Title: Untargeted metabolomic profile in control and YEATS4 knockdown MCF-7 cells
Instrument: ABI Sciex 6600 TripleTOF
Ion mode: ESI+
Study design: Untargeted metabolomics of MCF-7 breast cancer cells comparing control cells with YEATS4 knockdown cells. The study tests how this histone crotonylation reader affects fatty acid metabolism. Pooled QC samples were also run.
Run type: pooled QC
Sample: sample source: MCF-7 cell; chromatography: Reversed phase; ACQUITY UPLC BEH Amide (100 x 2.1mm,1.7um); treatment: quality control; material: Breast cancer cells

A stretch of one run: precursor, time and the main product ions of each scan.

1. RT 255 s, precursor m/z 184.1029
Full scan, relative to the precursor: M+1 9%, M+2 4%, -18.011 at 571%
- above 50% of base peak: 82.9994
- 10-50%: 124.0800	111.0089	101.0130	67.0581
- below 10%: 125.0053	101.9729	96.0816	95.0540	86.1033	85.0023

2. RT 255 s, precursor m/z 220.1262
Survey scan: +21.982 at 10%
- above 50% of base peak: 124.0800	98.0269	90.0573	72.0467
- 10-50%: 142.0934	95.0526	85.0671	70.0308	69.0720	67.0558	59.0507	57.0708	43.0181
- below 10%: 202.1096	184.1044	116.0368	113.0647	103.0772	96.0844	86.0981	74.0248	73.0294	56.0151	45.0349	41.0393

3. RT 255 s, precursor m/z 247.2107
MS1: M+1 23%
- above 50% of base peak: 104.1085
- 10-50%: 90.0559
- below 10%: 124.0816	98.0255

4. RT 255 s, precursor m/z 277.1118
- above 50% of base peak: 104.1099	98.9781	86.1007
- 10-50%: 257.0356	238.9897	217.0778	200.0669	195.1085	188.0709	187.2354	179.0633	172.0843	170.0568	169.1033	163.0526	159.8847	157.0294	155.0562	154.0760	153.0259	151.1109	148.0685	145.0994	142.0549	128.9229	124.0456	112.0449	102.0595	100.1321	88.0376	82.9789	64.0150	60.0474	56.9636
- below 10%: 176.1789	174.0162

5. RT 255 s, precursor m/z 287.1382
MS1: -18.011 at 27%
- above 50% of base peak: 174.0514
- 10-50%: 287.1370	241.1345	230.0648	228.0251	224.1181	206.1756	205.0411	198.9691	187.0258	182.9431	177.0250	172.9740	172.0714	171.0589	170.0531	166.0542	158.0525	156.9537	156.0412	154.0638	152.0625	151.0781	148.1181	141.8975	112.9243	110.0603	104.1114	98.9753	87.0999	86.0968	67.9796	56.9657	50.9295	45.9487	42.9508

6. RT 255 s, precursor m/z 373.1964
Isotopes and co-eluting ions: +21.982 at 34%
- above 50% of base peak: 242.0935	184.0892
- below 10%: 355.1776	337.1736	325.1768	313.0714	308.1056	260.1158	243.1245	224.0802	218.9536	214.1084	202.0996	112.0687	104.1099	95.0362

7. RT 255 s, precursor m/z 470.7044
- above 50% of base peak: 411.1466
- 10-50%: 397.0639	393.1614	384.0772	381.0892	373.1990	367.0670	363.1249	357.1243	355.1803	351.1263	346.0674	342.9945	342.7629	340.0675	339.1015	337.1762	328.0595	325.1591	317.8765	313.0714	281.0894	280.0513	260.3153	260.1112	244.0325	243.1442	242.9974	242.1000	238.0087	230.9290	224.0865	194.0734	184.0930	183.7842	54.0572

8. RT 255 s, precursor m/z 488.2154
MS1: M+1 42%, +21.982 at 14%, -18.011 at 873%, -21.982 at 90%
- above 50% of base peak: 488.2114	470.1965	428.1255
- 10-50%: 471.2180	470.6995	447.0778	427.1229	419.9358	413.6667	411.1352	398.1147	387.1322	379.0809	376.0879	375.1019	368.1097	367.9237	367.0427	366.8274	361.1859	357.1270	346.9726	345.1739	344.1198	343.1299	339.9690	339.0471	338.0723	337.1220	336.1087	330.8783	330.0940	310.0278	165.8044	109.0439	66.9350

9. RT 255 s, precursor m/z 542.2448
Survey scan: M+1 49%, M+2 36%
- above 50% of base peak: 411.1466
- 10-50%: 542.2473
- below 10%: 488.2238	429.1497	363.1169

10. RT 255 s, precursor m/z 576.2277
- above 50% of base peak: 445.1246	411.1466
- 10-50%: 563.1072	559.4148	542.6761	542.2343	516.2072	501.5073	477.1549	470.2148	463.1410	456.2169	454.7023	454.2289	444.6652	444.1260	430.9478	429.1526	428.1284	397.1171	385.1548	363.1303	337.2949	199.8423	181.8536	140.0703	112.9063
- below 10%: 444.9764	443.0959	442.1291	440.6793	104.1128	98.8579	95.9632	88.9935	86.9229

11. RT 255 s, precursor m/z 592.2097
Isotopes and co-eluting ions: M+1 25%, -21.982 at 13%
- above 50% of base peak: 461.1108
- 10-50%: 592.2142	427.1170
- below 10%: 479.1494	474.2124

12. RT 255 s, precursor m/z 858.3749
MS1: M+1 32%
- above 50% of base peak: 727.2837
- 10-50%: 828.2842	727.1511	461.1078	427.1316
- below 10%: 828.7494	827.6372	798.2113	793.7982	793.2440	790.4401	780.7383	762.6901	696.1518	693.2404	661.6604	644.6541	624.2790	620.8495	620.6290	618.6000	592.2108	574.5804	538.9047	521.3383	519.7159	514.8351	509.8599	491.3216	483.2186	463.8248	263.8235	140.0686	136.9230	125.8553	49.0054
